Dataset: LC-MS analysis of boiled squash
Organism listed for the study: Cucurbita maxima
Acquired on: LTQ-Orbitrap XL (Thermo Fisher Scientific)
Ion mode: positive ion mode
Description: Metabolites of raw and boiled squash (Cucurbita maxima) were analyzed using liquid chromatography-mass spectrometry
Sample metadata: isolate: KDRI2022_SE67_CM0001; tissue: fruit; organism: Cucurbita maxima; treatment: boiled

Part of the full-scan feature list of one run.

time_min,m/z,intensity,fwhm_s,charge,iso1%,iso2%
52.27,387.250,6.4e4,18,-,-,-
52.35,644.591,7.3e4,63,-,-,-
52.35,307.987,6.7e4,20,1,30,-
52.37,439.382,6.0e4,24,-,-,-
52.42,666.604,1.7e5,77,-,-,-
52.47,235.177,3.9e5,14,-,-,-
52.47,378.045,1.5e5,10,1,15,-
52.47,376.030,1.4e5,9,-,-,-
52.47,609.300,8.3e4,69,1,41,-
52.47,378.023,8.2e4,23,-,-,-
52.47,609.263,7.1e4,12,1,45,-
52.50,376.049,1.4e5,43,1,16,81
52.50,235.163,7.9e4,30,-,-,-
52.52,399.308,5.4e5,15,1,26,-
52.52,394.353,2.9e5,17,-,-,-
52.52,475.387,1.4e5,14,1,31,-
52.52,422.384,1.3e5,14,-,-,-
52.57,667.607,6.7e4,92,-,-,-
52.60,311.994,2.2e5,810,-,-,-
52.62,235.175,3.9e5,52,-,-,-
52.62,376.026,1.5e5,20,-,-,-
52.62,609.257,9.3e4,50,1,33,-
52.62,609.308,6.2e4,6,-,-,-
52.65,643.588,1.9e5,78,-,-,-
52.65,779.567,9.9e4,24,1,43,-
52.65,653.572,8.1e4,53,-,-,-
52.65,601.425,7.8e4,29,1,45,-
52.67,619.520,6.7e4,24,-,-,-
52.67,625.576,6.1e4,51,-,-,-
52.70,355.282,3.4e5,30,1,23,-
52.72,376.049,1.1e5,50,-,-,-
52.72,599.503,7.1e4,23,-,-,-
52.75,1361.748,2.2e5,30,2,138,-
52.75,1103.674,2.1e5,29,1,76,23
52.75,612.290,1.1e5,154,-,-,-
52.80,571.313,8.1e4,30,2,73,-
52.82,607.257,3.5e5,14,1,32,14
52.87,235.185,5.6e5,44,-,-,-
52.87,401.284,2.7e5,15,1,30,-
52.90,380.041,1.5e5,191,-,-,-
52.92,378.024,6.4e4,29,-,-,-
52.95,236.188,6.0e4,108,-,-,-
52.97,235.176,4.0e5,18,-,-,-
52.97,1109.663,1.4e5,178,-,-,-
52.97,309.985,7.1e4,12,-,-,-
53.00,554.176,1.9e5,10,1,24,26
53.00,1103.701,1.1e5,35,-,-,-
53.00,669.418,1.1e5,15,1,32,-
53.00,1128.665,9.9e4,38,-,-,-
53.00,427.245,9.4e4,29,1,27,-
53.00,235.163,7.2e4,26,-,-,-
53.05,133.097,9.9e4,159,-,-,-
53.05,156.077,8.8e4,87,-,-,-
53.10,682.447,2.3e5,16,1,47,9
53.10,816.985,2.0e5,50,1,32,53
53.10,1035.664,1.9e5,108,-,-,-
53.10,916.709,9.1e4,39,-,-,-
53.10,1110.665,7.8e4,44,-,-,-
53.10,307.989,7.4e4,33,-,-,-
53.10,938.750,6.1e4,48,-,-,-
53.10,106.050,6.1e4,86,-,-,-
53.12,917.721,2.3e5,44,1,62,-
53.12,814.988,1.8e5,63,-,-,-
53.12,693.528,1.7e5,59,1,49,-
53.12,1003.244,1.2e5,53,1,100,77
53.12,695.434,1.0e5,26,1,39,-
53.12,812.991,8.1e4,48,-,-,-
53.12,797.398,7.4e4,108,1,59,-
53.12,429.261,6.4e4,15,-,-,-
53.15,374.303,9.3e4,18,1,24,-
53.15,235.195,8.9e4,56,-,-,-
53.17,893.722,7.5e4,38,1,61,-
53.17,1080.552,6.5e4,51,-,-,-
53.20,1037.665,6.0e4,108,-,-,-
53.22,729.447,1.4e5,111,-,-,-
53.22,695.544,6.4e4,50,-,-,-
53.25,723.379,1.4e5,124,1,39,-
53.25,915.705,1.3e5,48,-,-,-
53.25,1110.686,1.2e5,111,1,57,-
53.25,937.748,8.2e4,57,-,-,-
53.25,633.455,7.5e4,20,1,35,-
53.25,591.498,7.4e4,29,1,43,-
53.25,1349.242,7.3e4,20,-,-,-
53.27,1099.639,5.2e5,27,-,-,-
53.27,649.360,2.0e5,48,1,32,17
53.27,961.645,1.2e5,106,1,76,-
53.30,376.047,1.0e5,20,-,-,-
53.32,891.705,7.7e4,39,-,-,-
53.32,1103.129,6.7e4,21,1,31,-
53.35,1100.643,3.0e5,30,1,39,-
53.35,1348.741,9.1e4,12,-,-,-
53.35,1132.207,7.2e4,45,-,-,-
53.35,628.499,6.2e4,21,-,-,-
53.37,589.428,1.2e5,23,-,-,-
53.37,1094.684,9.0e4,29,1,60,-
53.37,584.473,8.5e4,23,1,35,-
53.40,1124.644,7.4e4,15,-,-,-
53.40,730.450,7.3e4,100,-,-,-
53.40,235.198,7.1e4,24,-,-,-
53.40,1103.630,6.3e4,24,-,-,-
